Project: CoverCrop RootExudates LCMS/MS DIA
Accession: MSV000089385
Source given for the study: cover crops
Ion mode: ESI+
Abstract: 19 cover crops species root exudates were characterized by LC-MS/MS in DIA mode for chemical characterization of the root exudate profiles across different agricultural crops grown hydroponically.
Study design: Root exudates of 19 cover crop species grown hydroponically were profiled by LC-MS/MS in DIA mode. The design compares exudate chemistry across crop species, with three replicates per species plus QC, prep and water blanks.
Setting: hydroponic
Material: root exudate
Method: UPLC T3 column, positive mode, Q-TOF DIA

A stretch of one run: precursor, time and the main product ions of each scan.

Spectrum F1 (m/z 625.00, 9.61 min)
strong (>30%): 449.287 421.233 133.087 621.417
medium (5-30%): 450.290 321.144 177.113 89.060 422.237 394.329

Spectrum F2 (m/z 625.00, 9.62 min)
strong (>30%): 449.287 421.232 133.087
medium (5-30%): 450.291 321.145 177.113 621.415 394.329 89.060 422.236

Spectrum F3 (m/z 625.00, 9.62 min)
strong (>30%): 449.288 421.233 133.087
medium (5-30%): 450.291 177.113 321.145 89.060 394.330 422.237 547.331

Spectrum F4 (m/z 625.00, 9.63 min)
strong (>30%): 449.287 421.233 133.087
medium (5-30%): 450.290 177.112 493.313 89.060 321.144 388.242 279.094

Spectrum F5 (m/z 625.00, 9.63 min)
strong (>30%): 449.288 133.087 421.233 493.314
medium (5-30%): 177.113 388.243 450.290 89.060 613.341 279.094

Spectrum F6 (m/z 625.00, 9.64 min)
strong (>30%): 493.314 449.287 133.087 360.362 410.257 388.243
medium (5-30%): 177.112 421.233 613.340 89.060

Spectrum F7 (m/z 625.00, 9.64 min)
strong (>30%): 493.314 360.362 410.256 133.087 449.288
medium (5-30%): 494.316 301.141 388.243 177.112 613.340

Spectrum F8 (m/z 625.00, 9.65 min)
strong (>30%): 493.314 360.363 410.257
medium (5-30%): 494.317 133.087 301.141 432.269 410.758 449.288 268.301

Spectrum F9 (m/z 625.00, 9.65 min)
strong (>30%): 493.314
medium (5-30%): 360.363 410.256 494.317 432.270 133.087 301.142 410.758 177.113 432.771

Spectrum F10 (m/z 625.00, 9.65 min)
strong (>30%): 493.314 432.270
medium (5-30%): 410.256 494.317 360.363 133.087 301.142 537.338 432.770 410.758

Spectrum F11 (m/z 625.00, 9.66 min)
strong (>30%): 493.314 432.269 537.340
medium (5-30%): 494.317 410.257 432.771 133.087 454.281 360.363 301.142

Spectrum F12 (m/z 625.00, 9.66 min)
strong (>30%): 493.314 537.339 432.269 454.282 432.770
medium (5-30%): 133.087 410.256 494.316 538.342 454.784

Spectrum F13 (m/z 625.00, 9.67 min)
strong (>30%): 537.339 432.269 493.314 454.282
medium (5-30%): 454.785 538.342 432.771 133.087 301.141 476.295

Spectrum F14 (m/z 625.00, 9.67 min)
strong (>30%): 537.340 454.282 432.270
medium (5-30%): 538.343 454.784 476.296 493.315 301.142 133.087 432.771

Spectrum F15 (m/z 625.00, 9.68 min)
strong (>30%): 537.340 454.282 476.295
medium (5-30%): 538.343 454.784 432.269 301.142 581.365 476.797 133.087

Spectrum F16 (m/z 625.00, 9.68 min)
strong (>30%): 537.340 454.282 476.295 581.366
medium (5-30%): 301.142 538.343 476.798 312.363 454.784 498.309

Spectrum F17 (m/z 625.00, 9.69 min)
strong (>30%): 537.340 581.366 476.295 383.204 312.363 454.282 498.308 476.797 301.141
medium (5-30%): 538.343

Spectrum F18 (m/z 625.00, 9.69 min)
strong (>30%): 383.204 581.366 476.295 312.363 537.340 498.308 476.798
medium (5-30%): 454.282 582.369 498.810

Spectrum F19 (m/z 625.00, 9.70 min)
strong (>30%): 383.204 581.366 312.363
medium (5-30%): 498.307 476.295 384.208 582.369 327.141 520.321 498.810

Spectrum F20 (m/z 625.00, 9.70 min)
strong (>30%): 383.204
medium (5-30%): 581.366 384.208 498.308 312.363 327.141 520.321 476.295 582.369 498.810

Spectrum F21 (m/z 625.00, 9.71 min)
strong (>30%): 383.204
medium (5-30%): 581.366 327.141 384.208 498.308 520.322 312.363 498.810 582.369 520.822

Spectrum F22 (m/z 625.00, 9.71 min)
strong (>30%): 383.204
medium (5-30%): 384.208 327.141 581.366 520.321
weak (<5%): 498.308 312.363 267.121 542.334 520.822

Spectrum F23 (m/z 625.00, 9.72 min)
strong (>30%): 383.204
medium (5-30%): 384.208 327.141
weak (<5%): 267.121 520.321

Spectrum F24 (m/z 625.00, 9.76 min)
strong (>30%): 383.204
medium (5-30%): 384.207 228.232 327.141 608.372
weak (<5%): 267.121 383.402 608.875 389.266

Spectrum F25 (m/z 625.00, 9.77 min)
strong (>30%): 383.204
medium (5-30%): 384.208 228.232 608.373 327.142 389.266 399.179 133.087
weak (<5%): 403.281 201.047

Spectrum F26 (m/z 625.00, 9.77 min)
strong (>30%): 383.204
medium (5-30%): 228.233 384.208 399.178 389.266 133.087 279.094 403.282 608.375 201.047

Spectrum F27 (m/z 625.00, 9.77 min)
strong (>30%): 383.204 399.179 389.265
medium (5-30%): 228.233 403.281 279.094 201.047 123.081 133.086 371.163

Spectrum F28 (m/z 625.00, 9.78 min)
strong (>30%): 383.204 399.179 389.267 403.282 201.047 279.095 434.257 371.163 493.315
medium (5-30%): 123.080

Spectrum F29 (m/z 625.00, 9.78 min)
strong (>30%): 399.178 383.204 403.281 389.266 434.257 201.047 279.094 371.162 123.081 515.264

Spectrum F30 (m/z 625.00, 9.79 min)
strong (>30%): 399.179 383.204 403.282 389.266 279.095 456.269 201.047 434.256 515.263 371.164

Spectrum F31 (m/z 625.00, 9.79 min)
strong (>30%): 399.178 403.281 383.203 456.269 389.267 201.047 279.095 515.264 434.257 123.081

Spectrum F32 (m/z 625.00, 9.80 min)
strong (>30%): 399.179 403.282 201.047 456.268 279.095 383.204 389.266 371.163 478.283 515.263

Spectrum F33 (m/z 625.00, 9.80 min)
strong (>30%): 399.179 403.281 478.283 456.269 389.266 201.047 279.093 383.203 371.162 123.081

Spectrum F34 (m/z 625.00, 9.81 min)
strong (>30%): 403.281 399.179 478.283 201.047 279.094 371.164 389.266 383.203 123.081 347.255

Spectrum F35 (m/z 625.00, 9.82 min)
strong (>30%): 201.047 279.094 411.094 403.281 371.163 581.364 515.263 123.080 500.294 383.206

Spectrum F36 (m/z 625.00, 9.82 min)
strong (>30%): 411.093 403.281 201.047 279.095 581.364 457.277 123.081 515.261 371.163 319.224

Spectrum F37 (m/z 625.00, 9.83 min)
strong (>30%): 411.094 201.047 279.094 403.283 515.263 581.365 123.081 457.278 412.094 371.164

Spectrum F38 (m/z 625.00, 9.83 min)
strong (>30%): 411.093 201.046 279.094 515.262 412.094 123.081 457.276 403.281 435.271
medium (5-30%): 371.162

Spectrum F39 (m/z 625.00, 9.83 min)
strong (>30%): 411.094 279.094 201.047 412.094 172.170 435.273 457.277 515.261 403.281
medium (5-30%): 123.081

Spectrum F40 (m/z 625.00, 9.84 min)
strong (>30%): 411.094 172.170 201.047 279.093 412.094 403.282 371.163 435.273 123.080
medium (5-30%): 515.264

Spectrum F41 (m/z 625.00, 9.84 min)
strong (>30%): 411.093 172.170 279.093 201.047 415.210 403.283 412.095 123.081 435.272 254.248

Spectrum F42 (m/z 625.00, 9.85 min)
strong (>30%): 172.170 411.094 415.211 201.047 279.094 403.281 254.248 123.081
medium (5-30%): 319.223 371.163

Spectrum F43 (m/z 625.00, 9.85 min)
strong (>30%): 172.170 411.094 201.047 279.094 415.209 123.081 403.283 319.223 347.256 254.248

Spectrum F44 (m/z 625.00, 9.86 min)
strong (>30%): 172.170 411.093 201.047 279.094 371.163 415.209 589.316 403.282 123.080 319.224

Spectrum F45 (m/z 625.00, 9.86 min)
strong (>30%): 172.170 279.094 589.316 201.046 411.093 371.164 123.081 319.223 355.244 501.304

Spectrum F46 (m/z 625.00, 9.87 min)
strong (>30%): 589.314 355.246 279.094 201.046 371.162 501.306 123.081 172.170 475.304 319.224

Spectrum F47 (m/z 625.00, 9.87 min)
strong (>30%): 355.245 589.313 279.094 201.047 371.164 123.081 433.255 501.305 319.223 347.255

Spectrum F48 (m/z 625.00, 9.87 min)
strong (>30%): 355.246 501.264 279.094 201.046 589.316 371.163 433.257 319.223 347.255 123.081

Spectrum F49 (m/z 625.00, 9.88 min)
strong (>30%): 355.245 501.263 371.164 201.047 279.094 589.313 319.223 123.081 475.303 417.295

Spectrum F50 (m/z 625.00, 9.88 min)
strong (>30%): 355.246 201.047 371.163 279.093 501.263 475.305 319.223 433.258 123.081 417.298

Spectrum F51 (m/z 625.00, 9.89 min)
strong (>30%): 371.163 201.047 355.245 279.093 516.441 545.334 475.305 319.223 123.081 435.271

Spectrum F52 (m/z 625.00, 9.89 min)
strong (>30%): 371.164 201.047 279.094 516.441 319.223 435.272 123.081 417.295 545.286 545.333

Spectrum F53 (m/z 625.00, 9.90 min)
strong (>30%): 545.287 201.047 399.272 279.094 371.163 435.273 123.081 319.223 419.279 417.297

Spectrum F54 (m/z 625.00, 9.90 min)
strong (>30%): 399.271 545.293 201.046 279.094 371.162 435.271 319.222 123.081 545.336 417.294

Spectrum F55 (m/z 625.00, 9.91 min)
strong (>30%): 399.271 545.290 279.093 201.046 371.165 319.223 589.313
medium (5-30%): 435.271 475.308 123.081

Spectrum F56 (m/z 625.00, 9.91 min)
strong (>30%): 399.272 589.318 545.292
medium (5-30%): 201.047 319.223 279.094 371.163 327.251 435.274 400.275

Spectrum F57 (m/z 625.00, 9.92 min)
strong (>30%): 399.271 589.318
medium (5-30%): 545.291 319.224 201.047 327.251 400.275 279.094 324.327 133.086

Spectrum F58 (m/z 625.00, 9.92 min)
strong (>30%): 399.271 589.316
medium (5-30%): 324.326 327.251 319.222 400.276 201.046 105.070 590.320 279.094

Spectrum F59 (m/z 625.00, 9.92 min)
strong (>30%): 399.272 589.319 324.327
medium (5-30%): 105.070 327.251 319.224 201.047 279.094 133.087 590.319

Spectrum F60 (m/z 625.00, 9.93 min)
strong (>30%): 399.271 589.318 324.326 105.070 504.269 319.223 133.087 482.256 327.250 279.094

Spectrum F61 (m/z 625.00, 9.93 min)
strong (>30%): 589.317 105.070 324.326 399.272 504.269 526.281 482.256 443.297 319.223 133.086

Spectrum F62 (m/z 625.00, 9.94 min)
strong (>30%): 105.070 443.297 526.282 504.268 548.295 482.255 324.326 504.770 526.783 589.316

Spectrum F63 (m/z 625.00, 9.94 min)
strong (>30%): 526.282 443.298 105.070 504.269 548.295 570.308 526.783 548.797 482.256 504.771

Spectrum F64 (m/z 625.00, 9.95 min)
strong (>30%): 443.298 526.282 548.295 105.070 570.308 504.269 548.797 526.784 592.321 570.810

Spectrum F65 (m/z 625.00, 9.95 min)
strong (>30%): 548.295 443.298 105.070 526.282 570.309 592.322 548.797 570.810 504.269 526.785

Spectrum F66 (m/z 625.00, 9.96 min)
strong (>30%): 548.295 570.308 443.298 105.070 592.321 526.282 614.335 570.810 548.797 592.823

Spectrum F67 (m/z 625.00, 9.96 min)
strong (>30%): 570.308 592.321 105.070 548.295 614.335 443.298 570.810 592.824 526.282 548.798

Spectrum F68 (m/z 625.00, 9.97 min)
strong (>30%): 592.322 570.308 105.070 614.334 548.296 592.823 570.810 614.836 443.298 487.324

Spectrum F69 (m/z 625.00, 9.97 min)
strong (>30%): 592.322 614.335 105.070 570.309 487.324 614.836 592.823 548.296 570.810 133.087

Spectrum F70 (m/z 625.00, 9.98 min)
strong (>30%): 487.324 105.070 614.334 592.321 570.308 614.835 548.296 592.823 133.087 526.282

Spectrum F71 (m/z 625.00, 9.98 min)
strong (>30%): 487.324 105.070 614.334 526.282 592.321 504.269 548.296 570.309 324.327 133.087

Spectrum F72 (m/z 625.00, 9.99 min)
strong (>30%): 105.070 487.324 526.282 548.296 504.269 570.308 531.350 324.327 592.321 482.257

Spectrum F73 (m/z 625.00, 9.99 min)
strong (>30%): 105.070 526.282 548.295 504.269 570.308 531.350 592.322 487.324 526.784 548.797

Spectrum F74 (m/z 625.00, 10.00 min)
strong (>30%): 105.070 548.295 526.282 570.308 592.321 504.269 531.351 548.797 570.810 526.784

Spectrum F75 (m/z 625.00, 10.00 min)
strong (>30%): 105.070 548.296 570.309 526.282 592.322 570.811 548.797 614.335 531.351 504.269

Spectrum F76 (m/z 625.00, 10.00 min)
strong (>30%): 105.070 570.309 548.295 592.321 614.335 526.282 570.810 592.823 548.797 614.836

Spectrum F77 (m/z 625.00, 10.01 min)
strong (>30%): 105.070 570.308 592.322 548.296 614.335 592.824 570.810 614.837 526.282 548.797

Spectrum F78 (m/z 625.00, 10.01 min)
strong (>30%): 592.321 105.070 614.334 570.308 548.295 592.823 614.836 570.810 575.377 548.797

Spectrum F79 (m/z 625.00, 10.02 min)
strong (>30%): 592.321 614.334 105.070 570.308 614.836 592.823 548.295 570.810 575.376 548.797

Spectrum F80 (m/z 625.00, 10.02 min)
strong (>30%): 614.335 592.322 105.070 614.837 570.309 592.824 575.377 619.403 570.811 548.296

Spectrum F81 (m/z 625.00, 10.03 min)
strong (>30%): 614.334 105.070 592.321 619.403 614.837 570.308 592.823 575.376 371.163 227.201

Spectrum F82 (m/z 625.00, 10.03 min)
strong (>30%): 619.403 614.335 105.070 371.163 592.321 614.836 227.201 592.824 575.376 570.309

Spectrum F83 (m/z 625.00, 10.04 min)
strong (>30%): 619.403 371.163 227.201 614.335 105.070 459.328 592.321 614.836
medium (5-30%): 620.406 575.377

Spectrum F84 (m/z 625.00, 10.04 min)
strong (>30%): 371.163 619.402 227.201 459.328 105.070 614.334 365.146 620.406
medium (5-30%): 391.282 503.354

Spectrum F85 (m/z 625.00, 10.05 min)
strong (>30%): 371.164 227.201 619.403 459.329
medium (5-30%): 105.070 391.282 503.356 365.147 98.962 84.960

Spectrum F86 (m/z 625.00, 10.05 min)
strong (>30%): 371.163 227.201 503.354 619.402 459.328 365.146
medium (5-30%): 391.282 433.257 279.095 201.047

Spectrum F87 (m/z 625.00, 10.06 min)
strong (>30%): 371.163 227.201 503.354 365.146
medium (5-30%): 391.282 459.328 201.046 279.094 433.256 619.398

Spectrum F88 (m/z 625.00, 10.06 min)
strong (>30%): 371.163 503.354 227.201 365.146
medium (5-30%): 547.378 279.095 201.046 359.256 391.282 372.167

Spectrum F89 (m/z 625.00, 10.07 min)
strong (>30%): 371.163 503.354 227.201 547.379 365.146
medium (5-30%): 443.207 359.256 279.094 201.047 391.283

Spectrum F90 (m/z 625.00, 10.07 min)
strong (>30%): 371.163 547.379 503.354 227.201 365.146 443.207
medium (5-30%): 359.256 279.094 201.047 477.284

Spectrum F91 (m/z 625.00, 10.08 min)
strong (>30%): 371.163 547.379 443.207 365.146
medium (5-30%): 359.255 503.354 227.201 279.094 201.047 477.284

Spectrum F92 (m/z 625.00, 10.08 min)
strong (>30%): 371.163 547.380 443.207 365.146
medium (5-30%): 359.255 591.405 201.047 477.285 279.093 341.267

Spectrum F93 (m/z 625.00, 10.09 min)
strong (>30%): 371.164 547.382 443.207 359.257
medium (5-30%): 84.960 365.148 591.408 98.961 279.095 477.286

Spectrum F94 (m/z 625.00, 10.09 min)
strong (>30%): 371.164 443.207 591.407 547.378 365.146
medium (5-30%): 359.256 201.047 477.284 279.094 341.266

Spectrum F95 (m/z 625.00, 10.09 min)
strong (>30%): 371.163 443.207 591.406 365.146
medium (5-30%): 359.256 547.380 201.047 279.094 477.286 341.267

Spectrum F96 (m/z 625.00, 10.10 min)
strong (>30%): 371.163 443.207 591.407 365.146
medium (5-30%): 201.047 359.256 341.266 279.094 477.285 547.376

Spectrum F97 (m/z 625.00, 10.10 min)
strong (>30%): 371.163 443.207
medium (5-30%): 591.406 365.146 201.047 279.094 341.266 359.255 477.283 521.311

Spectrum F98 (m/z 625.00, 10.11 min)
strong (>30%): 371.163 443.207 365.146
medium (5-30%): 279.095 591.407 201.046 341.266 391.281 473.339 521.308

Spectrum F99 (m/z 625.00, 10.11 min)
strong (>30%): 371.163 443.207
medium (5-30%): 365.147 201.047 279.095 391.281 521.309 341.266 359.256 98.962

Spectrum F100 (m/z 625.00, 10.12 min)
strong (>30%): 371.164 443.207 365.147
medium (5-30%): 279.094 201.047 521.311 391.280 473.341 341.267 98.962
